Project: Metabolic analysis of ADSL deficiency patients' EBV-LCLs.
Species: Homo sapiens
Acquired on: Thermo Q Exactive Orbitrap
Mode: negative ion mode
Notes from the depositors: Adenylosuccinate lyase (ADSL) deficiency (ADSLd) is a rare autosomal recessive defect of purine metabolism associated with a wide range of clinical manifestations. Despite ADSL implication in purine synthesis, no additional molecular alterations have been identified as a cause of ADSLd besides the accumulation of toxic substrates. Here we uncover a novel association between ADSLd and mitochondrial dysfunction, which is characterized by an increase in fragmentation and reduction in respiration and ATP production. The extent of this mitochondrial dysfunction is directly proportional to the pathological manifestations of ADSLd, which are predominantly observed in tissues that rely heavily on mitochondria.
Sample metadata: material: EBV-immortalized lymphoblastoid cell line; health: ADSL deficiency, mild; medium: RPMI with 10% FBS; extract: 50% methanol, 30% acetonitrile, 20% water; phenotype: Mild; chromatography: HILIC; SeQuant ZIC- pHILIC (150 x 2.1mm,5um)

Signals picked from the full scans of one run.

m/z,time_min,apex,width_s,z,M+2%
146.095,10.79,2.9e5,14,-,-
201.981,10.79,1.6e5,6,-,-
234.979,10.79,1.0e5,9,-,-
141.056,10.79,9.0e4,43,-,-
102.046,10.79,5.4e4,11,-,-
267.072,10.81,3.3e5,13,-,-
471.105,10.81,1.7e5,9,-,-
110.025,10.81,1.6e5,19,-,-
249.171,10.81,1.1e5,14,-,-
266.005,10.81,9.2e4,15,-,-
244.023,10.81,8.9e4,11,-,-
187.097,10.81,8.3e4,16,-,-
146.011,10.81,8.3e4,12,-,-
243.062,10.83,2.6e5,8,-,-
359.045,10.83,2.3e5,10,-,-
506.098,10.83,2.1e5,10,-,-
302.099,10.83,1.3e5,6,-,-
200.986,10.83,1.2e5,25,-,-
528.081,10.83,9.8e4,9,-,-
245.103,10.83,9.0e4,5,-,-
83.014,10.83,6.4e4,9,-,-
208.020,10.85,4.1e5,20,-,-
187.061,10.85,2.2e5,66,-,-
189.040,10.85,1.9e5,38,-,-
219.166,10.85,1.0e5,16,-,-
684.085,10.85,1.0e5,11,-,-
205.160,10.85,9.2e4,62,-,-
688.111,10.85,7.7e4,8,-,-
196.098,10.85,7.5e4,15,-,-
201.041,10.85,7.1e4,14,-,-
257.067,10.85,5.4e4,15,-,-
184.061,10.87,2.1e5,121,-,-
126.905,10.87,1.3e5,13,-,-
219.164,10.87,1.3e5,76,-,-
397.989,10.87,1.1e5,16,-,-
125.061,10.87,7.1e4,23,-,-
257.103,10.87,6.8e4,9,-,-
233.067,10.87,5.3e4,20,-,-
368.038,10.87,5.2e4,15,-,-
269.140,10.87,5.2e4,18,-,-
176.064,10.87,5.1e4,8,-,-
209.082,10.87,4.9e4,9,-,-
128.072,10.87,4.9e4,19,-,-
273.992,10.89,2.0e5,8,-,-
169.066,10.89,8.3e4,84,-,-
244.119,10.89,6.3e4,14,-,-
241.996,10.89,6.2e4,6,-,-
216.088,10.89,5.9e4,14,-,-
200.056,10.89,5.4e4,9,-,-
271.119,10.89,5.0e4,16,-,-
163.113,10.89,4.9e4,9,-,-
104.035,10.91,4.8e5,6,-,-
173.957,10.91,3.0e5,8,-,-
99.056,10.91,1.6e5,79,-,-
225.099,10.91,1.2e5,9,-,-
154.062,10.91,9.6e4,10,-,-
164.083,10.91,8.9e4,9,-,-
227.093,10.91,8.5e4,14,-,-
411.090,10.91,7.9e4,6,-,-
313.985,10.91,7.0e4,5,-,-
192.911,10.91,6.5e4,5,-,-
117.929,10.91,5.9e4,14,-,-
202.072,10.91,5.8e4,11,-,-
139.040,10.91,5.7e4,19,-,-
211.098,10.91,5.1e4,10,-,-
95.980,10.93,5.6e5,13,-,-
154.947,10.93,4.7e5,8,-,-
116.929,10.93,4.3e5,10,-,-
232.925,10.93,2.7e5,6,-,-
162.960,10.93,2.1e5,8,-,-
80.917,10.93,2.0e5,9,-,-
235.954,10.93,1.9e5,10,-,-
174.955,10.93,1.9e5,8,-,-
350.041,10.93,1.5e5,10,-,-
254.882,10.93,1.4e5,10,-,-
252.884,10.93,1.3e5,9,-,-
272.883,10.93,8.9e4,9,-,-
111.045,10.93,8.5e4,20,-,-
323.047,10.93,8.4e4,5,-,-
208.935,10.93,8.1e4,8,-,-
188.939,10.93,7.5e4,13,-,-
269.103,10.93,6.6e4,13,-,-
372.023,10.93,6.4e4,8,-,-
283.119,10.93,5.3e4,10,-,-
253.145,10.93,4.8e4,72,-,-
164.035,10.96,2.0e5,16,-,-
301.065,10.96,1.9e5,9,-,-
195.906,10.96,1.5e5,11,-,-
140.919,10.96,1.1e5,10,-,-
142.917,10.96,1.1e5,14,-,-
228.932,10.96,9.9e4,8,-,-
193.017,10.96,7.9e4,9,-,-
345.029,10.96,6.5e4,5,-,-
305.996,10.98,2.9e5,8,-,-
259.976,10.98,2.2e5,8,-,-
299.969,10.98,1.1e5,6,-,-
243.087,10.98,8.8e4,18,-,-
199.061,10.98,8.8e4,20,-,-
181.014,10.98,8.4e4,18,-,-
241.072,10.98,7.0e4,52,-,-
